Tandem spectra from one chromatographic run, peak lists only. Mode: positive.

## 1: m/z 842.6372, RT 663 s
840.664 999
731.543 299
730.504 291
560.312 288
292.175 282
451.238 255
557.442 255
108.044 237
599.700 234
598.375 225

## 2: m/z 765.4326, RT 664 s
198.976 999
216.990 268
763.866 222
155.103 193
484.135 163
763.532 160
120.967 145
312.016 140
349.216 140
605.495 132

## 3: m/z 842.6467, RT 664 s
840.649 999
816.948 338
838.531 319
557.383 315
608.766 300
267.141 289
272.973 289
149.087 282
505.066 282
766.568 282

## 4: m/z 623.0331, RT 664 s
623.025 999
540.008 626
477.977 311
331.959 293
475.975 165
223.099 162
621.404 161
125.992 158
479.017 141
538.017 141

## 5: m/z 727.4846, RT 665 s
195.003 999
591.499 551
535.462 252
196.005 210
685.420 201
686.429 175
725.492 172
431.192 157
176.992 150
119.074 139

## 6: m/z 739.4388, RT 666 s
198.973 999
739.447 503
194.999 384
699.437 239
423.178 185
216.985 147
700.452 127
497.223 111
665.446 110
287.200 105

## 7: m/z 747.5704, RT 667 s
747.565 999
195.000 642
635.441 288
551.498 178
636.460 147
745.563 146
447.234 86
176.982 80
523.328 77
197.004 76

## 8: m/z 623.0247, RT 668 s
623.021 999
539.989 549
393.980 340
477.983 309
413.965 278
333.942 252
350.926 237
475.988 227
416.946 217
351.926 213

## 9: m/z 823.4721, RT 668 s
823.473 999
753.429 481
754.472 339
819.612 268
784.462 236
102.077 193
423.166 183
437.188 181
507.116 179
332.160 175

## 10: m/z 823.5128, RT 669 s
753.491 999
754.486 784
198.967 600
752.450 566
117.092 437
189.141 418
809.914 418
184.970 392
392.394 385
783.498 355

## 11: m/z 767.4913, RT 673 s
198.970 999
765.444 541
451.236 248
216.961 188
423.188 155
497.244 152
423.224 146
489.262 141
198.922 137
598.054 137

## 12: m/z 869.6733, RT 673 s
185.004 999
320.017 965
472.930 954
726.177 954
142.028 931
284.186 931
867.093 909
616.516 897
867.617 817
166.085 806

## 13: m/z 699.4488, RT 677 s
120.965 999
658.429 693
297.142 619
697.169 619
234.933 605
209.105 571
223.067 564
564.442 564
571.316 564
200.109 557

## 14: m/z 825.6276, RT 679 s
198.966 999
199.981 746
247.112 726
158.968 719
574.292 660
753.482 653
305.000 646
244.093 606
230.885 559
322.206 559

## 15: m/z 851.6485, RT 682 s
851.656 999
782.582 90
206.077 78
203.052 74
168.035 73
484.207 70
803.388 70
265.966 63
270.984 52
355.010 50

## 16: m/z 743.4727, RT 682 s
195.006 999
198.977 259
743.473 131
313.262 101
447.238 95
549.452 83
549.483 72
299.247 71
740.502 64
299.222 62

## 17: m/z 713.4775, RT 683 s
194.999 999
523.465 227
535.439 176
559.451 129
367.242 121
177.130 119
559.869 116
97.104 109
219.174 108
317.236 105

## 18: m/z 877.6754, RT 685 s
739.511 999
124.139 569
555.322 556
817.631 556
807.361 525
842.630 525
372.222 512
793.211 481
550.506 461
119.945 424

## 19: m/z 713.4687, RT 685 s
194.986 999
195.005 756
523.479 321
194.961 273
164.007 258
710.290 180
301.190 158
226.935 156
545.411 148
557.506 146

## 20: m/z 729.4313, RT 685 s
194.999 999
195.017 851
433.249 225
538.497 109
727.166 108
521.318 98
419.248 93
401.208 92
461.049 84
686.415 80

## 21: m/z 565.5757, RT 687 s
282.272 999
310.293 685
310.334 556
299.307 316
283.289 305
281.302 282
282.341 229
327.350 222
309.357 192
336.018 183

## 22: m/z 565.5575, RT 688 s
310.310 999
282.281 954
327.334 309
312.323 151
328.347 95
283.287 92
311.327 85
309.321 83
441.821 78
299.288 75

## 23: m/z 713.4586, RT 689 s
713.462 999
195.001 515
120.972 133
523.460 116
537.467 57
552.493 55
655.441 54
536.452 54
137.127 53
587.007 44

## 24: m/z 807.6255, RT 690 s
198.971 999
739.400 719
587.536 684
740.439 589
741.469 570
411.077 519
264.183 494
725.478 489
782.563 489
216.978 455

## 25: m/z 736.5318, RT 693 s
198.973 999
691.489 464
497.226 248
692.468 200
691.435 193
734.537 135
565.329 133
565.377 131
467.251 123
587.562 114

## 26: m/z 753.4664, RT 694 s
713.459 999
753.466 971
198.979 959
714.433 594
751.485 459
423.188 455
751.439 407
423.222 367
437.204 360
751.369 322

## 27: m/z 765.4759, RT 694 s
763.609 999
765.468 945
198.974 708
511.216 248
763.524 216
216.989 182
435.194 179
487.258 166
725.460 161
423.188 145

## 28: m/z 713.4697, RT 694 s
713.472 999
195.005 160
523.465 77
299.268 41
711.648 40
558.467 35
551.521 32
164.012 30
194.972 27
709.482 27

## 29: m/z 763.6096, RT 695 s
763.609 999
198.971 462
542.023 138
211.054 136
117.974 125
301.082 114
435.180 109
130.963 104
549.481 94
549.083 93

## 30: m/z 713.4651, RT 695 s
713.470 999
195.003 306
523.463 79
535.462 53
137.135 33
167.993 32
711.667 31
615.523 31
553.281 29
523.418 27

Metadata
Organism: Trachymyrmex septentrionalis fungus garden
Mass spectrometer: maXis
Method: C18 UHPLC, maXis Q-TOF ESI
Material: fungus garden
Extract: DCM:MeOH 2:1
Data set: 20180213 NSF FGA metadata MassIVE
Tags: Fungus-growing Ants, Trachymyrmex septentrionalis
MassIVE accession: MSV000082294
